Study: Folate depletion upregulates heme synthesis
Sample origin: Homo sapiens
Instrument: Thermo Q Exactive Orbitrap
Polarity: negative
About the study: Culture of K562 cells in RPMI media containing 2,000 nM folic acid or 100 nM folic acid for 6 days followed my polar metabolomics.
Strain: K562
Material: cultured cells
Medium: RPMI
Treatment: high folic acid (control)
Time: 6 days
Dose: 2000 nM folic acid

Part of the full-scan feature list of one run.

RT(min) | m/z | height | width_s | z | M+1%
4.54 | 161.009 | 1.5e5 | 32 | - | -
4.54 | 129.092 | 1.4e5 | 19 | - | -
4.54 | 181.062 | 1.4e5 | 22 | - | -
4.54 | 685.204 | 1.2e5 | 17 | - | -
4.54 | 476.073 | 1.2e5 | 8 | - | -
4.54 | 305.062 | 1.1e5 | 23 | - | -
4.54 | 282.025 | 1.1e5 | 15 | - | -
4.54 | 341.080 | 9.4e4 | 23 | - | -
4.54 | 317.062 | 9.2e4 | 34 | - | -
4.54 | 266.030 | 9.1e4 | 11 | - | -
4.54 | 389.036 | 9.0e4 | 6 | - | -
4.54 | 465.050 | 8.7e4 | 11 | - | -
4.54 | 281.248 | 8.5e4 | 17 | - | -
4.54 | 411.066 | 8.5e4 | 9 | - | -
4.58 | 143.108 | 4.0e5 | 223 | - | -
4.58 | 110.976 | 3.9e5 | 11 | - | -
4.58 | 393.046 | 3.7e5 | 18 | 1 | 22
4.58 | 307.031 | 3.5e5 | 16 | - | -
4.58 | 154.015 | 3.5e5 | 24 | - | -
4.58 | 326.051 | 2.7e5 | 12 | - | -
4.58 | 307.067 | 2.0e5 | 11 | - | -
4.58 | 169.062 | 1.8e5 | 24 | - | -
4.58 | 127.999 | 1.8e5 | 15 | - | -
4.58 | 325.068 | 1.7e5 | 15 | - | -
4.58 | 389.084 | 1.6e5 | 6 | - | -
4.58 | 185.971 | 1.6e5 | 11 | - | -
4.58 | 303.053 | 1.5e5 | 6 | - | -
4.58 | 199.170 | 1.5e5 | 130 | - | -
4.58 | 291.072 | 1.4e5 | 19 | - | -
4.58 | 229.083 | 1.4e5 | 17 | - | -
4.58 | 302.088 | 1.1e5 | 14 | - | -
4.58 | 397.076 | 1.0e5 | 12 | - | -
4.58 | 292.067 | 9.8e4 | 16 | - | -
4.58 | 196.998 | 9.3e4 | 30 | - | -
4.60 | 392.084 | 1.7e5 | 15 | - | -
4.61 | 208.023 | 7.8e5 | 17 | - | -
4.61 | 432.078 | 7.2e5 | 27 | 1 | 15
4.61 | 144.030 | 6.2e5 | 19 | - | -
4.61 | 199.072 | 6.1e5 | 17 | - | -
4.61 | 88.004 | 4.3e5 | 15 | - | -
4.61 | 115.070 | 4.1e5 | 13 | - | -
4.61 | 301.076 | 2.7e5 | 14 | - | -
4.61 | 171.139 | 2.5e5 | 223 | - | -
4.61 | 153.030 | 2.2e5 | 54 | - | -
4.61 | 95.980 | 2.0e5 | 80 | - | -
4.61 | 491.085 | 2.0e5 | 12 | 1 | 27
4.61 | 317.051 | 1.9e5 | 15 | - | -
4.61 | 110.024 | 1.9e5 | 9 | - | -
4.61 | 127.027 | 1.8e5 | 15 | - | -
4.61 | 178.012 | 1.8e5 | 19 | - | -
4.61 | 342.096 | 1.8e5 | 12 | 2 | 36
4.61 | 270.023 | 1.5e5 | 21 | - | -
4.61 | 82.030 | 1.5e5 | 13 | - | -
4.61 | 135.945 | 1.2e5 | 9 | - | -
4.61 | 427.061 | 1.1e5 | 13 | - | -
4.61 | 343.048 | 9.4e4 | 9 | - | -
4.61 | 397.129 | 8.9e4 | 17 | - | -
4.61 | 295.009 | 8.1e4 | 11 | - | -
4.65 | 174.041 | 8.3e5 | 24 | - | -
4.65 | 128.035 | 6.5e5 | 35 | - | -
4.65 | 356.062 | 5.4e5 | 13 | 1 | 15
4.65 | 241.083 | 4.8e5 | 17 | 1 | 18
4.65 | 215.535 | 4.8e5 | 19 | - | -
4.65 | 413.082 | 3.6e5 | 16 | 1 | 23
4.65 | 307.112 | 3.1e5 | 22 | - | -
4.65 | 186.013 | 2.4e5 | 9 | - | -
4.65 | 350.073 | 2.0e5 | 20 | - | -
4.65 | 143.018 | 1.9e5 | 22 | - | -
4.65 | 604.101 | 1.7e5 | 12 | - | -
4.65 | 84.009 | 1.4e5 | 32 | - | -
4.65 | 198.004 | 1.4e5 | 22 | - | -
4.65 | 193.061 | 1.4e5 | 24 | - | -
4.65 | 276.044 | 1.2e5 | 12 | - | -
4.65 | 443.094 | 1.2e5 | 17 | - | -
4.65 | 235.046 | 1.1e5 | 6 | - | -
4.65 | 218.067 | 1.1e5 | 17 | - | -
4.65 | 359.062 | 8.8e4 | 18 | - | -
4.65 | 544.091 | 8.5e4 | 13 | - | -
4.65 | 313.057 | 8.0e4 | 30 | - | -
4.65 | 97.041 | 7.9e4 | 9 | - | -
4.69 | 406.080 | 5.4e5 | 15 | 1 | 22
4.69 | 157.123 | 4.6e5 | 225 | - | -
4.69 | 275.021 | 4.6e5 | 4 | - | -
4.69 | 194.530 | 4.0e5 | 22 | - | -
4.69 | 313.068 | 3.8e5 | 24 | 1 | 15
4.69 | 85.029 | 3.2e5 | 22 | - | -
4.69 | 251.060 | 2.1e5 | 18 | - | -
4.69 | 411.045 | 2.1e5 | 14 | 1 | 25
4.69 | 459.087 | 2.1e5 | 15 | 1 | 11
4.69 | 227.201 | 1.9e5 | 6 | - | -
4.69 | 121.041 | 1.7e5 | 19 | - | -
4.69 | 227.067 | 1.6e5 | 35 | - | -
4.69 | 349.078 | 1.4e5 | 23 | - | -
4.69 | 272.077 | 1.3e5 | 19 | - | -
4.69 | 405.083 | 1.2e5 | 12 | - | -
4.69 | 301.068 | 1.2e5 | 52 | - | -
4.69 | 622.113 | 9.9e4 | 11 | - | -
4.69 | 463.120 | 9.2e4 | 6 | - | -
4.69 | 598.084 | 9.1e4 | 13 | - | -
4.69 | 166.038 | 8.6e4 | 13 | - | -
4.69 | 264.030 | 8.5e4 | 9 | - | -
4.69 | 166.014 | 8.5e4 | 61 | - | -
4.69 | 417.079 | 8.1e4 | 15 | - | -
4.72 | 167.046 | 4.1e5 | 43 | - | -
4.72 | 185.057 | 3.2e5 | 35 | - | -
4.72 | 303.036 | 2.8e5 | 20 | - | -
4.72 | 269.078 | 1.6e5 | 16 | - | -
4.72 | 340.067 | 1.3e5 | 26 | - | -
4.72 | 220.179 | 1.3e5 | 10 | - | -
4.72 | 458.122 | 1.2e5 | 14 | 1 | 11
4.72 | 335.026 | 8.2e4 | 6 | - | -
4.76 | 110.025 | 3.5e5 | 22 | - | -
4.76 | 176.056 | 3.5e5 | 26 | - | -
4.76 | 151.051 | 2.8e5 | 17 | - | -
4.76 | 406.039 | 2.0e5 | 23 | - | -
4.76 | 190.072 | 1.9e5 | 30 | - | -
4.76 | 196.025 | 1.6e5 | 41 | - | -
4.76 | 320.062 | 1.6e5 | 17 | - | -
4.76 | 227.020 | 1.6e5 | 42 | - | -
4.76 | 401.084 | 1.5e5 | 14 | - | -
4.76 | 232.924 | 1.4e5 | 7 | - | -
4.76 | 127.040 | 1.2e5 | 17 | - | -
4.76 | 362.073 | 1.2e5 | 32 | - | -
4.76 | 175.996 | 1.1e5 | 24 | - | -
4.76 | 210.052 | 1.1e5 | 22 | - | -
4.76 | 139.999 | 1.0e5 | 26 | - | -
4.76 | 387.068 | 9.7e4 | 9 | - | -
4.79 | 138.020 | 5.4e5 | 19 | - | -
4.79 | 429.079 | 4.9e5 | 19 | 1 | 21
4.79 | 378.085 | 2.6e5 | 12 | 1 | 31
4.79 | 98.001 | 2.5e5 | 22 | - | -
4.79 | 113.024 | 2.4e5 | 32 | - | -
4.79 | 423.066 | 1.9e5 | 13 | 1 | 25
4.79 | 254.030 | 1.9e5 | 29 | - | -
4.79 | 157.033 | 1.5e5 | 24 | - | -
4.79 | 111.020 | 1.4e5 | 17 | - | -
4.79 | 409.050 | 1.4e5 | 14 | - | -
4.79 | 205.160 | 1.4e5 | 82 | - | -
4.79 | 225.051 | 1.3e5 | 17 | - | -
4.79 | 227.031 | 9.8e4 | 23 | - | -
4.81 | 388.052 | 1.3e5 | 14 | - | -
4.81 | 420.079 | 8.9e4 | 17 | - | -
4.81 | 520.094 | 8.1e4 | 13 | - | -
4.83 | 147.045 | 6.0e5 | 17 | - | -
4.83 | 261.042 | 4.2e5 | 14 | 1 | 11
4.83 | 305.051 | 3.2e5 | 37 | - | -
4.83 | 268.046 | 1.7e5 | 26 | - | -
4.83 | 337.041 | 1.7e5 | 23 | - | -
4.83 | 173.096 | 1.6e5 | 13 | - | -
4.83 | 415.063 | 1.4e5 | 9 | - | -
4.83 | 287.052 | 1.1e5 | 27 | - | -
4.83 | 83.014 | 1.0e5 | 11 | - | -
4.83 | 285.109 | 9.9e4 | 13 | - | -
4.83 | 434.095 | 9.5e4 | 17 | - | -
4.83 | 196.061 | 9.1e4 | 22 | - | -
4.86 | 109.041 | 3.9e5 | 17 | - | -
4.86 | 289.056 | 3.5e5 | 41 | - | -
4.86 | 277.056 | 2.5e5 | 49 | - | -
4.86 | 163.025 | 1.9e5 | 22 | - | -
4.86 | 135.020 | 1.2e5 | 15 | - | -
4.86 | 135.945 | 1.0e5 | 54 | - | -
4.86 | 375.104 | 9.6e4 | 37 | - | -
4.86 | 335.081 | 9.1e4 | 36 | - | -
4.90 | 212.056 | 8.3e5 | 19 | - | -
4.90 | 220.046 | 7.4e5 | 19 | - | -
4.90 | 311.088 | 4.6e5 | 15 | 1 | 17
4.90 | 291.036 | 3.1e5 | 38 | 1 | 21
4.90 | 105.019 | 2.2e5 | 52 | - | -
4.90 | 273.072 | 1.8e5 | 29 | - | -
4.90 | 324.084 | 1.5e5 | 38 | - | -
4.90 | 249.025 | 1.5e5 | 17 | - | -
4.90 | 273.061 | 1.2e5 | 27 | - | -
4.90 | 194.046 | 9.5e4 | 17 | - | -
4.92 | 351.057 | 4.7e5 | 26 | 1 | 15
4.92 | 283.057 | 1.8e5 | 22 | - | -
4.94 | 139.015 | 8.4e5 | 15 | - | -
4.94 | 82.954 | 4.1e5 | 15 | - | -
4.94 | 112.988 | 3.2e5 | 17 | - | -
4.94 | 91.022 | 3.0e5 | 78 | - | -
4.94 | 84.951 | 1.7e5 | 13 | - | -
4.94 | 310.080 | 1.2e5 | 14 | - | -
4.94 | 318.047 | 1.1e5 | 25 | - | -
4.94 | 209.057 | 1.1e5 | 35 | - | -
4.97 | 240.051 | 8.5e5 | 29 | 1 | 10
4.97 | 395.071 | 8.3e5 | 4 | 1 | 11
4.97 | 219.175 | 7.3e5 | 227 | - | -
4.97 | 243.081 | 6.2e5 | 4 | - | -
4.97 | 288.072 | 5.9e5 | 33 | - | -
4.97 | 182.009 | 4.5e5 | 17 | - | -
4.97 | 229.046 | 4.3e5 | 20 | - | -
4.97 | 230.067 | 3.7e5 | 25 | - | -
4.97 | 125.035 | 3.3e5 | 45 | - | -
4.97 | 172.061 | 3.1e5 | 24 | - | -
4.97 | 241.035 | 2.9e5 | 20 | - | -
4.97 | 172.958 | 2.8e5 | 9 | - | -
4.97 | 287.041 | 2.8e5 | 27 | 1 | 4
4.97 | 257.041 | 2.6e5 | 32 | - | -
4.97 | 411.066 | 2.4e5 | 14 | 1 | 6
4.97 | 186.013 | 2.2e5 | 17 | - | -
4.97 | 297.073 | 2.1e5 | 45 | - | -
4.97 | 249.061 | 1.9e5 | 21 | - | -
4.97 | 393.047 | 1.7e5 | 6 | - | -
4.97 | 112.040 | 1.7e5 | 41 | - | -
4.97 | 357.046 | 1.7e5 | 4 | - | -
4.97 | 239.020 | 1.6e5 | 4 | - | -
4.97 | 242.030 | 1.5e5 | 36 | - | -
4.97 | 183.030 | 1.5e5 | 45 | - | -
4.97 | 199.036 | 1.4e5 | 24 | - | -
4.97 | 341.099 | 1.4e5 | 22 | - | -
4.97 | 328.067 | 1.4e5 | 37 | - | -
4.97 | 297.025 | 1.3e5 | 7 | - | -
4.97 | 251.067 | 1.2e5 | 7 | - | -
4.97 | 159.030 | 1.1e5 | 45 | - | -
4.97 | 211.072 | 1.1e5 | 22 | - | -
4.97 | 310.057 | 1.1e5 | 27 | - | -
4.97 | 123.056 | 1.1e5 | 33 | - | -
4.97 | 288.036 | 1.0e5 | 6 | - | -
4.97 | 303.083 | 1.0e5 | 9 | - | -
4.97 | 87.045 | 1.0e5 | 63 | - | -
4.97 | 170.010 | 1.0e5 | 48 | - | -
4.97 | 113.996 | 1.0e5 | 17 | - | -
4.97 | 399.057 | 9.9e4 | 42 | - | -
4.97 | 135.971 | 9.4e4 | 39 | - | -
4.97 | 299.041 | 9.4e4 | 7 | - | -
4.97 | 228.015 | 9.2e4 | 3 | - | -
4.97 | 196.998 | 9.0e4 | 45 | - | -
4.97 | 241.046 | 9.0e4 | 24 | - | -
4.97 | 266.030 | 9.0e4 | 45 | - | -
4.97 | 270.024 | 8.7e4 | 7 | - | -
4.97 | 211.035 | 8.5e4 | 20 | - | -
4.97 | 153.019 | 8.3e4 | 13 | - | -
4.97 | 453.077 | 8.0e4 | 13 | - | -
4.99 | 334.078 | 5.3e5 | 35 | - | -
5.01 | 166.054 | 5.7e5 | 285 | - | -
5.01 | 193.014 | 3.8e5 | 26 | - | -
5.01 | 86.025 | 3.5e5 | 26 | - | -
5.01 | 116.035 | 3.5e5 | 43 | - | -
5.01 | 115.040 | 1.3e5 | 50 | - | -
5.01 | 197.020 | 1.3e5 | 22 | - | -
5.01 | 197.009 | 1.0e5 | 39 | - | -
5.01 | 363.068 | 1.0e5 | 15 | - | -
5.01 | 116.959 | 8.3e4 | 63 | - | -
5.05 | 76.970 | 3.9e5 | 78 | - | -
5.05 | 266.043 | 2.3e5 | 27 | - | -
5.05 | 319.078 | 2.0e5 | 24 | - | -
5.05 | 321.046 | 2.0e5 | 23 | - | -
5.05 | 224.017 | 1.7e5 | 21 | - | -
5.05 | 299.088 | 1.2e5 | 37 | - | -
5.05 | 231.984 | 1.1e5 | 22 | - | -
5.05 | 170.017 | 9.4e4 | 24 | - | -
5.05 | 248.041 | 9.3e4 | 25 | - | -
5.05 | 168.082 | 7.9e4 | 45 | - | -
5.06 | 240.070 | 2.2e5 | 28 | - | -
5.08 | 140.035 | 7.1e5 | 26 | 1 | 10
5.08 | 137.024 | 5.7e5 | 24 | - | -
5.08 | 210.002 | 4.0e5 | 26 | - | -
5.08 | 177.040 | 3.4e5 | 26 | - | -
5.08 | 212.033 | 3.0e5 | 22 | - | -
5.08 | 322.078 | 2.1e5 | 28 | 1 | 4
5.08 | 317.071 | 2.0e5 | 34 | 1 | 19
5.08 | 96.977 | 1.6e5 | 76 | - | -
5.08 | 276.044 | 1.2e5 | 22 | 1 | 30
5.08 | 341.052 | 8.2e4 | 34 | - | -
5.08 | 166.038 | 8.1e4 | 13 | - | -
5.10 | 236.077 | 1.3e5 | 26 | - | -
5.12 | 228.051 | 6.4e5 | 39 | 1 | 10
5.12 | 179.525 | 3.6e5 | 37 | - | -
5.12 | 169.025 | 3.4e5 | 24 | - | -
5.12 | 109.029 | 2.8e5 | 26 | - | -
5.12 | 311.041 | 2.7e5 | 43 | 1 | 19
5.12 | 213.051 | 1.6e5 | 13 | - | -
5.12 | 141.019 | 1.4e5 | 43 | - | -
5.12 | 286.068 | 1.3e5 | 21 | - | -
5.12 | 259.093 | 1.1e5 | 25 | - | -
5.12 | 445.072 | 1.0e5 | 17 | - | -
5.14 | 265.056 | 1.7e5 | 33 | - | -
5.15 | 145.062 | 4.2e5 | 30 | - | -
5.15 | 411.078 | 1.8e5 | 22 | - | -
5.15 | 290.052 | 1.6e5 | 39 | - | -
5.15 | 295.057 | 1.5e5 | 28 | - | -
5.15 | 231.051 | 1.4e5 | 36 | - | -
5.15 | 427.061 | 1.4e5 | 16 | - | -
5.15 | 294.054 | 9.8e4 | 24 | - | -
5.15 | 183.017 | 9.7e4 | 43 | - | -
5.15 | 111.045 | 8.0e4 | 24 | - | -
5.19 | 205.035 | 6.4e5 | 24 | 1 | 9
5.19 | 331.078 | 3.1e5 | 38 | - | -
5.19 | 247.064 | 2.0e5 | 13 | - | -
5.19 | 341.069 | 1.6e5 | 16 | - | -
5.19 | 281.030 | 1.3e5 | 30 | - | -
5.19 | 167.035 | 1.3e5 | 35 | - | -
5.19 | 439.099 | 8.7e4 | 29 | - | -
5.21 | 247.045 | 2.0e5 | 28 | - | -
5.21 | 349.041 | 1.8e5 | 24 | - | -
5.23 | 293.051 | 8.4e5 | 25 | - | -
5.23 | 373.089 | 2.8e5 | 22 | 1 | 16
5.23 | 195.030 | 1.6e5 | 37 | - | -
5.23 | 314.088 | 1.5e5 | 18 | - | -
5.23 | 232.925 | 1.0e5 | 16 | - | -
5.23 | 93.034 | 8.6e4 | 35 | - | -
5.23 | 262.056 | 8.3e4 | 17 | - | -
5.26 | 153.067 | 1.5e5 | 19 | - | -
5.26 | 414.068 | 8.7e4 | 39 | - | -
5.30 | 415.052 | 7.9e5 | 30 | 1 | 17
5.30 | 160.061 | 6.9e5 | 32 | - | -
5.30 | 230.030 | 4.6e5 | 26 | 1 | 11
5.30 | 245.078 | 3.4e5 | 15 | 1 | 13
5.30 | 197.046 | 2.6e5 | 30 | - | -
5.30 | 200.056 | 1.1e5 | 24 | - | -
5.30 | 178.015 | 1.0e5 | 24 | - | -
5.30 | 420.078 | 9.2e4 | 19 | - | -
5.30 | 125.024 | 7.9e4 | 17 | - | -
5.33 | 233.030 | 3.3e5 | 25 | - | -
5.33 | 478.084 | 3.3e5 | 15 | 1 | 20
5.33 | 171.041 | 2.6e5 | 17 | - | -
5.33 | 243.062 | 2.0e5 | 27 | - | -
5.33 | 254.078 | 1.7e5 | 59 | - | -
5.33 | 193.025 | 1.4e5 | 28 | - | -
5.33 | 217.046 | 1.1e5 | 35 | - | -
5.33 | 176.020 | 1.1e5 | 28 | - | -
5.33 | 211.035 | 1.0e5 | 28 | - | -
5.33 | 381.057 | 8.0e4 | 10 | - | -
5.35 | 449.105 | 9.1e4 | 13 | - | -
5.37 | 109.041 | 4.3e5 | 15 | - | -
5.37 | 130.081 | 2.0e5 | 6 | - | -
5.37 | 401.083 | 1.4e5 | 15 | - | -
5.37 | 348.057 | 1.3e5 | 15 | - | -
5.37 | 217.083 | 8.6e4 | 19 | - | -
5.37 | 251.003 | 8.3e4 | 12 | - | -
5.41 | 127.051 | 5.0e5 | 15 | - | -
5.41 | 225.040 | 3.8e5 | 28 | - | -
5.41 | 130.092 | 3.0e5 | 15 | - | -
5.41 | 200.009 | 2.7e5 | 22 | - | -
5.41 | 245.047 | 2.2e5 | 11 | - | -
5.41 | 406.080 | 1.9e5 | 12 | 1 | 22
5.41 | 131.084 | 1.8e5 | 13 | - | -
5.41 | 130.091 | 1.7e5 | 15 | - | -
5.41 | 563.089 | 1.7e5 | 49 | 1 | 30
5.41 | 152.035 | 1.4e5 | 74 | - | -
5.41 | 303.053 | 1.2e5 | 11 | - | -
5.41 | 124.040 | 1.0e5 | 54 | - | -
5.41 | 239.140 | 9.8e4 | 46 | - | -
5.41 | 360.071 | 8.6e4 | 36 | - | -
5.43 | 373.041 | 4.4e5 | 36 | - | -
5.44 | 255.062 | 2.4e5 | 22 | 1 | 12
5.44 | 225.052 | 2.2e5 | 38 | - | -
5.44 | 100.988 | 1.5e5 | 22 | - | -
5.44 | 317.051 | 1.2e5 | 26 | - | -
5.44 | 233.154 | 1.0e5 | 51 | - | -
5.44 | 163.015 | 9.8e4 | 24 | - | -
5.48 | 160.025 | 1.9e5 | 30 | - | -
5.48 | 134.046 | 1.9e5 | 45 | - | -
5.48 | 154.051 | 1.8e5 | 43 | - | -
5.48 | 165.041 | 1.7e5 | 121 | - | -
5.48 | 156.023 | 1.4e5 | 11 | - | -
5.48 | 130.094 | 1.0e5 | 15 | - | -
5.48 | 311.013 | 8.2e4 | 24 | - | -
5.51 | 200.029 | 4.8e5 | 37 | - | -
5.51 | 146.046 | 2.2e5 | 54 | - | -
5.51 | 141.031 | 1.8e5 | 24 | - | -
5.51 | 97.017 | 9.9e4 | 37 | - | -
5.51 | 419.094 | 9.7e4 | 28 | - | -
5.51 | 229.968 | 8.1e4 | 39 | - | -
5.55 | 101.024 | 6.6e5 | 43 | - | -
5.55 | 173.057 | 1.6e5 | 17 | - | -
5.55 | 412.052 | 1.6e5 | 29 | 1 | 20
5.55 | 156.037 | 1.5e5 | 13 | - | -
5.55 | 189.976 | 1.2e5 | 37 | - | -
5.55 | 157.062 | 1.1e5 | 19 | - | -
5.55 | 200.095 | 1.0e5 | 19 | - | -
5.59 | 144.030 | 6.8e5 | 39 | - | -
5.59 | 172.958 | 3.5e5 | 9 | - | -
5.59 | 222.002 | 3.1e5 | 39 | - | -
5.59 | 186.045 | 2.8e5 | 9 | - | -
5.59 | 201.017 | 2.2e5 | 22 | - | -
5.59 | 232.925 | 1.4e5 | 10 | - | -
5.59 | 101.061 | 1.3e5 | 117 | - | -
5.59 | 399.030 | 1.0e5 | 17 | - | -
5.62 | 200.010 | 5.2e5 | 28 | - | -
5.62 | 161.981 | 4.3e5 | 41 | - | -
5.62 | 157.027 | 1.4e5 | 30 | - | -
5.62 | 399.068 | 1.2e5 | 43 | - | -
5.62 | 104.035 | 1.1e5 | 17 | - | -
5.62 | 113.024 | 8.0e4 | 22 | - | -
5.66 | 232.046 | 3.2e5 | 17 | 1 | 12
5.66 | 199.988 | 9.9e4 | 15 | - | -
5.70 | 403.052 | 3.8e5 | 31 | - | -
5.70 | 80.014 | 2.4e5 | 24 | - | -
5.70 | 201.017 | 1.7e5 | 13 | - | -
5.70 | 646.040 | 1.4e5 | 25 | 1 | 38
5.70 | 142.010 | 8.9e4 | 39 | - | -
5.73 | 424.033 | 2.8e5 | 37 | 1 | 23
5.73 | 139.999 | 2.6e5 | 41 | - | -
5.73 | 100.040 | 2.5e5 | 41 | - | -
5.73 | 200.007 | 1.8e5 | 11 | - | -
5.73 | 156.037 | 1.4e5 | 22 | - | -
5.73 | 275.088 | 1.3e5 | 43 | - | -
5.73 | 203.027 | 8.0e4 | 35 | - | -
5.73 | 184.061 | 8.0e4 | 22 | - | -
5.77 | 96.993 | 2.4e5 | 41 | - | -
